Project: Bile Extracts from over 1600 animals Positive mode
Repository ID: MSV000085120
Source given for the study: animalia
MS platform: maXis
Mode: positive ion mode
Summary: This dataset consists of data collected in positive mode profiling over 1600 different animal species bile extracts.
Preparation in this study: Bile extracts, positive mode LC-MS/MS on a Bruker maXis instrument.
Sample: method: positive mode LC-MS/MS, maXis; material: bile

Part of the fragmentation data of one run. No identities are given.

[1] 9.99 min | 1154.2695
216.920 , 3; 218.920 , 2; 223.061 , 3; 226.950 , 4; 282.044 , 2; 286.004 , 2; 297.068 , 2; 298.095 , 2; 299.060 , 4; 299.091 , 3; 300.063 , 2; 301.056 , 3; 355.061 , 5; 356.039 , 3; 356.073 , 2; 356.983 , 2; 360.031 , 3; 362.920 , 2; 363.020 , 2; 371.087 , 4; 372.099 , 3; 373.085 , 5; 375.084 , 2; 429.081 , 2; 430.095 , 2; 431.080 , 2; 446.127 , 2; 447.144 , 2; 588.439 , 2; 588.530 , 15; 589.533 , 7; 590.515 , 2; 753.543 , 2; 1151.141 , 2; 1151.284 , 2; 1154.269 , 100

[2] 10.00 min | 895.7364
146.981 , 2; 226.950 , 3; 291.186 , 2; 319.225 , 30; 320.226 , 6; 321.231 , 4; 329.086 , 2; 401.097 , 4; 402.107 , 3; 403.100 , 2; 541.119 , 2; 542.116 , 3; 543.120 , 4; 577.516 , 3; 589.538 , 2; 613.477 , 10; 614.485 , 5; 615.486 , 6; 639.493 , 14; 640.508 , 3; 641.508 , 3; 642.486 , 4; 645.486 , 6; 646.496 , 4; 769.428 , 3; 823.222 , 2; 824.232 , 8; 824.587 , 2; 824.643 , 4; 825.229 , 8; 825.535 , 2; 826.215 , 4; 828.485 , 2; 828.559 , 5; 893.680 , 2; 895.738 , 100

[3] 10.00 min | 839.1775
134.998 , 2; 163.095 , 3; 175.114 , 2; 218.913 , 3; 223.048 , 2; 223.068 , 5; 226.950 , 10; 227.027 , 3; 269.216 , 2; 275.165 , 2; 282.046 , 4; 285.004 , 4; 286.018 , 2; 299.072 , 9; 300.056 , 4; 301.057 , 5; 303.069 , 3; 355.070 , 18; 356.071 , 16; 357.064 , 8; 358.070 , 3; 359.026 , 8; 360.022 , 2; 361.002 , 3; 361.029 , 3; 362.922 , 6; 371.086 , 5; 375.080 , 2; 430.911 , 6; 588.507 , 2; 588.547 , 2; 589.540 , 5; 836.596 , 3; 837.593 , 2; 837.637 , 5; 839.175 , 100

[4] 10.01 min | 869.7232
146.979 , 7; 175.027 , 3; 184.079 , 4; 226.955 , 8; 261.224 , 3; 291.196 , 4; 305.215 , 3; 313.269 , 3; 319.122 , 4; 319.157 , 4; 319.226 , 31; 320.230 , 14; 321.241 , 6; 552.526 , 3; 579.524 , 3; 586.421 , 3; 613.371 , 3; 613.480 , 24; 614.480 , 8; 615.489 , 8; 616.495 , 5; 619.373 , 5; 619.436 , 8; 619.477 , 9; 620.466 , 4; 743.456 , 7; 744.446 , 6; 802.535 , 15; 803.552 , 7; 804.501 , 3; 866.669 , 5; 866.728 , 3; 867.274 , 4; 867.595 , 4; 867.675 , 8; 869.724 , 100

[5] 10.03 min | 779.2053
146.980 , 11; 184.072 , 100; 185.073 , 6; 355.072 , 4; 595.470 , 4; 779.202 , 43

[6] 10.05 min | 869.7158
167.051 , 3; 216.919 , 3; 226.952 , 6; 237.080 , 5; 239.077 , 4; 301.030 , 3; 319.223 , 6; 320.223 , 4; 355.067 , 5; 356.063 , 6; 357.066 , 4; 359.007 , 3; 359.035 , 3; 362.927 , 4; 371.103 , 4; 372.106 , 3; 373.095 , 5; 429.075 , 3; 430.071 , 3; 551.498 , 4; 613.473 , 5; 615.450 , 3; 615.481 , 5; 616.499 , 5; 619.451 , 3; 743.427 , 5; 802.334 , 3; 802.422 , 4; 802.487 , 12; 802.539 , 18; 803.525 , 7; 803.549 , 8; 804.517 , 4; 867.635 , 3; 867.679 , 3; 869.718 , 100

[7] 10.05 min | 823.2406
102.068 , 5; 146.976 , 14; 184.076 , 10; 241.088 , 6; 299.046 , 7; 299.067 , 10; 300.058 , 9; 301.049 , 6; 355.061 , 8; 356.060 , 8; 357.070 , 14; 359.034 , 7; 359.998 , 6; 360.044 , 5; 361.032 , 7; 542.483 , 5; 569.453 , 10; 581.462 , 7; 588.459 , 5; 588.521 , 9; 589.529 , 6; 639.497 , 10; 640.553 , 6; 641.505 , 17; 685.445 , 7; 686.375 , 5; 686.450 , 5; 693.440 , 11; 752.509 , 9; 753.528 , 9; 763.466 , 5; 764.523 , 6; 765.494 , 14; 766.486 , 7; 821.623 , 7; 823.233 , 100

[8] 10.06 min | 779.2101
146.984 , 9; 184.073 , 100; 185.081 , 7; 779.205 , 13

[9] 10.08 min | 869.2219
226.922 , 2; 226.951 , 9; 237.077 , 7; 239.072 , 3; 299.059 , 4; 300.039 , 2; 301.060 , 2; 319.219 , 5; 355.072 , 3; 356.055 , 2; 357.070 , 5; 359.025 , 3; 371.103 , 3; 373.075 , 3; 373.111 , 4; 429.083 , 4; 430.093 , 3; 447.131 , 3; 613.483 , 6; 615.494 , 5; 617.511 , 2; 619.474 , 5; 743.415 , 2; 743.471 , 6; 744.443 , 2; 798.728 , 2; 802.362 , 2; 802.537 , 26; 803.427 , 2; 803.478 , 4; 803.539 , 6; 866.626 , 2; 866.686 , 2; 867.268 , 5; 867.690 , 4; 869.222 , 100

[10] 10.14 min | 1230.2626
226.948 , 11; 239.096 , 5; 270.977 , 5; 333.036 , 4; 357.064 , 4; 371.091 , 7; 415.004 , 5; 415.065 , 5; 431.047 , 5; 725.548 , 7; 752.449 , 5; 752.504 , 5; 754.516 , 6; 803.553 , 4; 822.623 , 5; 895.748 , 7; 1227.282 , 6; 1228.231 , 6; 1228.309 , 5; 1230.263 , 100

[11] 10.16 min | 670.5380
135.003 , 9; 226.951 , 5; 311.285 , 4; 312.291 , 7; 602.542 , 100; 603.458 , 5; 603.539 , 34; 604.507 , 5; 604.553 , 9; 667.489 , 5; 667.537 , 8; 667.583 , 14; 668.522 , 5; 668.587 , 4

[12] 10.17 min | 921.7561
101.068 , 7; 118.089 , 6; 131.089 , 5; 135.008 , 6; 163.141 , 6; 205.044 , 5; 216.926 , 15; 218.926 , 5; 223.063 , 5; 226.950 , 10; 270.979 , 6; 319.171 , 6; 319.219 , 43; 320.216 , 10; 448.943 , 7; 492.996 , 5; 602.566 , 7; 639.499 , 20; 640.415 , 7; 640.501 , 14; 641.448 , 7; 641.511 , 13; 725.521 , 6; 785.659 , 6; 790.537 , 6; 849.657 , 9; 854.605 , 7; 854.658 , 15; 855.668 , 12; 857.078 , 6; 917.647 , 7; 918.629 , 6; 918.672 , 13; 919.716 , 5; 921.755 , 100

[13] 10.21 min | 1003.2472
223.065 , 3; 224.063 , 1; 226.950 , 2; 239.096 , 1; 285.009 , 2; 297.088 , 1; 299.060 , 5; 300.059 , 2; 301.054 , 2; 355.070 , 9; 356.023 , 1; 356.072 , 5; 357.071 , 3; 358.984 , 1; 359.029 , 4; 359.989 , 1; 360.027 , 2; 361.017 , 3; 371.052 , 1; 371.103 , 4; 372.102 , 1; 373.096 , 2; 374.088 , 1; 429.086 , 4; 430.071 , 1; 431.087 , 1; 432.079 , 1; 445.117 , 1; 446.121 , 1; 447.118 , 1; 802.547 , 2; 803.530 , 1; 869.733 , 1; 999.745 , 1; 999.805 , 1; 1003.249 , 100

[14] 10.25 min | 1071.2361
226.953 , 8; 359.047 , 5; 433.073 , 14; 434.074 , 5; 467.102 , 23; 468.106 , 8; 507.094 , 32; 508.094 , 23; 509.089 , 12; 541.005 , 5; 541.120 , 100; 542.117 , 51; 543.017 , 6; 543.119 , 35; 544.115 , 13; 581.104 , 16; 582.123 , 9; 583.110 , 7; 615.143 , 32; 616.136 , 18; 617.138 , 12; 618.141 , 6; 689.155 , 7; 690.145 , 6; 1003.112 , 10; 1003.244 , 50; 1004.254 , 55; 1005.249 , 43; 1006.250 , 29; 1007.245 , 14; 1066.211 , 4; 1067.211 , 12; 1068.214 , 10; 1069.191 , 4

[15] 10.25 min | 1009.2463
1004.249 , 9; 1005.246 , 100; 1006.245 , 97; 1007.243 , 62; 1009.249 , 13

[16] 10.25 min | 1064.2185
167.061 , 3; 216.889 , 4; 223.069 , 5; 226.947 , 16; 286.006 , 4; 294.952 , 6; 299.064 , 3; 352.903 , 3; 355.065 , 5; 356.059 , 5; 358.076 , 3; 359.040 , 4; 362.931 , 4; 415.020 , 3; 433.072 , 3; 445.093 , 3; 498.930 , 3; 542.132 , 5; 667.499 , 3; 725.508 , 5; 725.558 , 7; 1003.130 , 4; 1003.253 , 21; 1004.106 , 5; 1004.219 , 17; 1004.262 , 16; 1005.101 , 5; 1005.213 , 13; 1006.169 , 5; 1006.237 , 9; 1007.234 , 5; 1008.230 , 4; 1061.207 , 3; 1062.208 , 4; 1062.311 , 4; 1064.209 , 100

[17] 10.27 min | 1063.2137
140.971 , 3; 167.049 , 3; 223.065 , 6; 225.051 , 3; 226.945 , 13; 286.982 , 3; 294.923 , 4; 299.058 , 6; 300.053 , 5; 355.060 , 5; 356.068 , 6; 357.072 , 5; 360.023 , 3; 362.926 , 3; 373.063 , 7; 416.030 , 3; 419.986 , 4; 420.989 , 3; 429.061 , 3; 430.095 , 4; 430.912 , 4; 431.063 , 3; 491.022 , 3; 567.084 , 3; 725.554 , 7; 898.717 , 3; 994.740 , 5; 1003.183 , 4; 1003.244 , 22; 1004.250 , 13; 1005.188 , 6; 1005.264 , 11; 1006.272 , 7; 1007.235 , 4; 1008.258 , 5; 1063.221 , 100

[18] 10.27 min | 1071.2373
226.953 , 15; 294.940 , 8; 359.059 , 7; 433.078 , 10; 435.066 , 6; 467.104 , 29; 468.106 , 7; 469.098 , 11; 507.091 , 36; 508.100 , 16; 509.094 , 10; 541.120 , 100; 542.112 , 42; 543.116 , 41; 544.060 , 5; 544.109 , 10; 581.108 , 13; 582.120 , 8; 583.130 , 5; 615.140 , 39; 616.110 , 12; 616.146 , 18; 617.137 , 14; 689.152 , 7; 1003.086 , 7; 1003.250 , 50; 1004.251 , 57; 1005.087 , 5; 1005.246 , 40; 1006.240 , 30; 1007.252 , 13; 1008.267 , 5; 1025.236 , 5; 1067.105 , 7; 1067.207 , 13; 1068.212 , 15

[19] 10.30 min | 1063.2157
158.972 , 3; 216.921 , 4; 218.922 , 4; 226.949 , 19; 294.935 , 7; 296.924 , 3; 299.056 , 4; 300.062 , 3; 355.070 , 8; 356.072 , 3; 359.016 , 4; 362.003 , 3; 373.088 , 3; 420.878 , 4; 429.091 , 3; 430.875 , 3; 430.914 , 4; 431.084 , 5; 459.187 , 3; 475.010 , 3; 514.741 , 3; 540.899 , 3; 666.473 , 3; 713.963 , 3; 725.567 , 8; 729.122 , 3; 743.471 , 3; 807.697 , 3; 1003.224 , 8; 1004.221 , 9; 1005.246 , 5; 1006.223 , 3; 1063.216 , 100

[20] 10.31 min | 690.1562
149.041 , 2; 167.054 , 7; 184.066 , 2; 223.073 , 2; 225.040 , 6; 226.024 , 2; 226.048 , 3; 226.952 , 4; 227.044 , 3; 239.093 , 6; 240.091 , 4; 241.092 , 4; 299.062 , 2; 300.059 , 3; 301.057 , 3; 345.010 , 3; 355.071 , 7; 356.045 , 4; 356.074 , 2; 357.057 , 4; 358.043 , 5; 358.069 , 4; 359.023 , 4; 360.025 , 10; 361.028 , 11; 362.022 , 7; 363.029 , 5; 430.090 , 3; 431.093 , 4; 432.099 , 5; 433.074 , 3; 618.516 , 4; 686.382 , 7; 686.441 , 4; 687.429 , 2; 690.158 , 100

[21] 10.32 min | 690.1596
167.058 , 10; 169.036 , 3; 216.920 , 5; 225.046 , 11; 226.048 , 6; 226.955 , 8; 227.027 , 4; 227.050 , 5; 239.097 , 5; 240.101 , 5; 241.092 , 6; 242.096 , 3; 285.007 , 6; 287.001 , 3; 300.064 , 3; 301.044 , 3; 302.058 , 4; 306.027 , 3; 356.077 , 4; 357.077 , 6; 358.056 , 3; 359.004 , 3; 359.036 , 7; 360.034 , 8; 361.020 , 11; 362.002 , 5; 362.033 , 6; 421.001 , 4; 430.095 , 6; 431.087 , 5; 432.081 , 6; 618.522 , 5; 619.522 , 4; 686.403 , 3; 686.453 , 5; 690.158 , 100

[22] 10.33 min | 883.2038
123.108 , 4; 146.967 , 4; 158.962 , 6; 161.125 , 5; 200.952 , 7; 216.921 , 16; 218.919 , 5; 223.090 , 4; 225.063 , 5; 226.949 , 5; 237.104 , 4; 270.983 , 8; 272.977 , 4; 289.230 , 4; 313.269 , 4; 321.228 , 4; 357.015 , 5; 420.890 , 4; 628.519 , 6; 629.496 , 4; 645.484 , 5; 811.690 , 5; 826.105 , 5; 880.655 , 4; 883.191 , 100

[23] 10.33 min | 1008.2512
226.949 , 6; 802.543 , 6; 1003.253 , 8; 1004.027 , 4; 1004.254 , 60; 1005.061 , 6; 1005.250 , 100; 1006.088 , 7; 1006.250 , 72; 1008.255 , 18

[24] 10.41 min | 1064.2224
158.922 , 5; 158.963 , 8; 200.950 , 7; 226.958 , 33; 243.954 , 8; 362.926 , 5; 498.888 , 4; 532.925 , 5; 614.500 , 6; 638.451 , 4; 666.487 , 7; 676.043 , 5; 701.096 , 4; 725.455 , 4; 725.558 , 16; 726.503 , 6; 791.496 , 4; 802.475 , 6; 802.522 , 4; 828.564 , 8; 829.548 , 6; 858.442 , 4; 950.384 , 5; 1062.200 , 5; 1064.213 , 100

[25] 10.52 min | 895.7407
146.980 , 5; 158.969 , 5; 218.922 , 5; 226.951 , 24; 317.202 , 11; 319.222 , 31; 320.223 , 5; 352.898 , 6; 362.927 , 6; 577.484 , 4; 579.475 , 4; 591.480 , 4; 611.486 , 5; 613.469 , 14; 614.429 , 5; 614.475 , 3; 615.389 , 5; 615.489 , 14; 616.480 , 7; 639.496 , 16; 640.483 , 5; 641.463 , 10; 641.517 , 9; 642.524 , 14; 643.500 , 4; 645.455 , 7; 645.502 , 7; 764.508 , 3; 769.481 , 9; 770.487 , 6; 828.425 , 3; 828.546 , 10; 829.508 , 4; 829.559 , 5; 836.665 , 6; 895.738 , 100

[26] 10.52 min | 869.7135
121.096 , 6; 146.981 , 26; 184.075 , 5; 200.955 , 5; 216.924 , 8; 226.950 , 32; 270.978 , 11; 291.172 , 7; 294.942 , 7; 301.208 , 6; 319.224 , 38; 320.234 , 6; 321.205 , 5; 329.240 , 5; 472.876 , 5; 551.466 , 6; 573.489 , 5; 598.503 , 5; 599.489 , 6; 613.479 , 27; 614.469 , 7; 615.409 , 7; 615.487 , 41; 616.507 , 10; 616.544 , 8; 619.466 , 28; 620.464 , 14; 621.458 , 5; 743.459 , 21; 744.367 , 8; 744.456 , 15; 802.457 , 12; 802.530 , 24; 803.499 , 8; 803.541 , 12; 869.726 , 100

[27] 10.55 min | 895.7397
134.997 , 5; 146.984 , 4; 158.942 , 5; 216.926 , 4; 226.949 , 11; 270.968 , 4; 317.212 , 8; 319.226 , 29; 320.230 , 8; 359.017 , 3; 362.913 , 4; 393.885 , 3; 611.460 , 5; 613.483 , 14; 614.477 , 5; 615.411 , 6; 615.492 , 26; 616.497 , 13; 623.430 , 3; 639.493 , 18; 640.496 , 7; 641.514 , 17; 642.515 , 6; 644.455 , 3; 645.494 , 12; 646.480 , 3; 769.425 , 4; 769.467 , 6; 770.516 , 3; 824.575 , 4; 826.519 , 3; 828.544 , 11; 829.557 , 9; 893.175 , 3; 893.640 , 3; 895.729 , 100

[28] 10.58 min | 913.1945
146.985 , 6; 158.963 , 5; 168.048 , 6; 200.953 , 5; 223.068 , 10; 225.059 , 5; 226.951 , 29; 285.009 , 8; 286.996 , 8; 297.077 , 6; 299.058 , 10; 300.006 , 5; 300.061 , 8; 301.066 , 8; 319.223 , 5; 321.238 , 5; 355.065 , 20; 356.067 , 17; 357.072 , 9; 359.031 , 10; 360.026 , 7; 372.118 , 5; 373.096 , 5; 431.096 , 5; 595.465 , 5; 596.460 , 6; 630.498 , 7; 643.564 , 6; 717.439 , 5; 719.459 , 13; 778.495 , 8; 778.533 , 11; 779.550 , 10; 909.775 , 5; 910.766 , 5; 913.190 , 100

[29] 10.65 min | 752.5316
146.952 , 5; 146.981 , 39; 184.071 , 52; 547.479 , 13; 569.359 , 4; 569.431 , 17; 570.459 , 14; 616.565 , 100; 617.461 , 5; 617.565 , 46; 618.583 , 12; 693.364 , 5; 693.444 , 11; 694.423 , 4; 694.471 , 4; 709.381 , 44; 710.387 , 25; 711.388 , 31; 712.379 , 16; 750.410 , 5; 752.531 , 9

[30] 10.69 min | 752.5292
146.950 , 5; 146.981 , 49; 164.990 , 5; 184.073 , 85; 211.208 , 5; 465.245 , 4; 547.472 , 17; 548.472 , 6; 569.364 , 6; 569.443 , 21; 570.458 , 20; 616.448 , 4; 616.563 , 79; 617.566 , 33; 618.496 , 6; 618.573 , 10; 668.597 , 7; 693.452 , 16; 694.444 , 6; 709.383 , 100; 710.387 , 44; 711.380 , 58; 712.312 , 7; 712.386 , 22; 713.386 , 5; 752.540 , 18

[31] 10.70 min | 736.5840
668.402 , 4; 668.598 , 100; 669.593 , 43; 670.603 , 10

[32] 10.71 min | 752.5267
146.982 , 57; 184.004 , 4; 184.073 , 100; 465.219 , 6; 547.403 , 7; 547.473 , 22; 548.466 , 11; 569.430 , 24; 569.458 , 29; 570.413 , 8; 570.457 , 16; 616.404 , 4; 616.558 , 49; 617.553 , 24; 618.527 , 5; 618.559 , 6; 693.318 , 5; 693.434 , 23; 694.457 , 9; 695.257 , 5; 695.461 , 7; 709.281 , 14; 709.380 , 65; 710.253 , 5; 710.305 , 5; 710.381 , 42; 711.247 , 4; 711.377 , 40; 712.336 , 6; 712.392 , 12; 713.378 , 4; 750.416 , 4; 752.534 , 9

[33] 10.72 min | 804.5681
146.958 , 5; 146.982 , 21; 184.070 , 85; 185.075 , 6; 226.951 , 6; 313.271 , 4; 597.496 , 8; 619.473 , 28; 620.470 , 17; 621.488 , 6; 668.424 , 5; 668.478 , 11; 668.593 , 100; 669.513 , 7; 669.600 , 51; 670.610 , 11; 743.369 , 4; 743.462 , 13; 744.418 , 5; 744.469 , 9; 802.531 , 16

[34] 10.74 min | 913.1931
146.982 , 10; 158.967 , 22; 200.959 , 5; 223.058 , 7; 226.952 , 70; 285.009 , 6; 294.937 , 9; 299.064 , 18; 301.081 , 6; 355.066 , 12; 356.066 , 10; 357.062 , 17; 358.042 , 5; 359.030 , 10; 360.032 , 11; 361.024 , 7; 371.086 , 11; 372.106 , 8; 431.092 , 5; 571.475 , 5; 593.465 , 6; 595.465 , 9; 596.466 , 7; 642.576 , 9; 643.560 , 6; 719.454 , 14; 719.499 , 5; 720.443 , 5; 777.516 , 7; 778.535 , 19; 779.524 , 8; 780.549 , 6; 909.764 , 7; 910.750 , 8; 911.265 , 6; 913.194 , 100

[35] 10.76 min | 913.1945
146.985 , 12; 158.962 , 20; 161.136 , 4; 223.060 , 9; 224.067 , 4; 226.952 , 45; 299.035 , 9; 299.076 , 8; 300.051 , 6; 301.059 , 6; 307.224 , 5; 355.065 , 15; 356.063 , 6; 357.056 , 15; 359.026 , 11; 360.021 , 6; 361.019 , 8; 372.104 , 9; 373.081 , 6; 374.083 , 5; 375.074 , 4; 573.511 , 6; 595.461 , 5; 642.507 , 5; 642.586 , 9; 719.460 , 13; 764.515 , 4; 778.520 , 14; 779.535 , 7; 780.560 , 6; 802.535 , 4; 850.700 , 4; 909.673 , 4; 910.703 , 5; 911.235 , 7; 913.190 , 100

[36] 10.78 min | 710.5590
135.001 , 8; 200.951 , 7; 216.929 , 7; 226.953 , 6; 373.237 , 5; 642.493 , 19; 642.578 , 100; 643.469 , 8; 643.529 , 17; 643.585 , 60; 644.574 , 16; 707.165 , 5

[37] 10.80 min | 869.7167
143.073 , 7; 146.980 , 17; 158.965 , 60; 226.951 , 91; 227.965 , 8; 239.215 , 8; 252.898 , 6; 270.010 , 6; 291.193 , 10; 319.171 , 12; 319.228 , 28; 320.198 , 8; 320.225 , 8; 362.938 , 8; 587.411 , 9; 613.480 , 25; 614.474 , 11; 615.412 , 8; 615.488 , 49; 616.509 , 16; 619.469 , 40; 620.475 , 15; 621.515 , 9; 668.591 , 12; 669.588 , 8; 669.638 , 7; 743.384 , 8; 743.469 , 18; 802.540 , 31; 803.467 , 13; 803.546 , 21; 804.535 , 12; 810.624 , 7; 867.698 , 9; 868.168 , 7; 869.717 , 100

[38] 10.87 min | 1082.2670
1077.261 , 11; 1078.264 , 60; 1079.262 , 100; 1080.268 , 72; 1082.263 , 19

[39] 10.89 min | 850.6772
146.978 , 10; 158.969 , 6; 177.007 , 4; 184.067 , 8; 226.947 , 11; 362.930 , 4; 575.486 , 4; 596.456 , 7; 597.444 , 4; 597.478 , 8; 682.631 , 4; 719.446 , 5; 720.402 , 4; 778.500 , 5; 778.540 , 5; 779.545 , 7; 780.473 , 5; 780.542 , 6; 782.577 , 4; 850.670 , 100

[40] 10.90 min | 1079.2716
355.068 , 5; 357.070 , 4; 1077.268 , 96; 1079.270 , 100
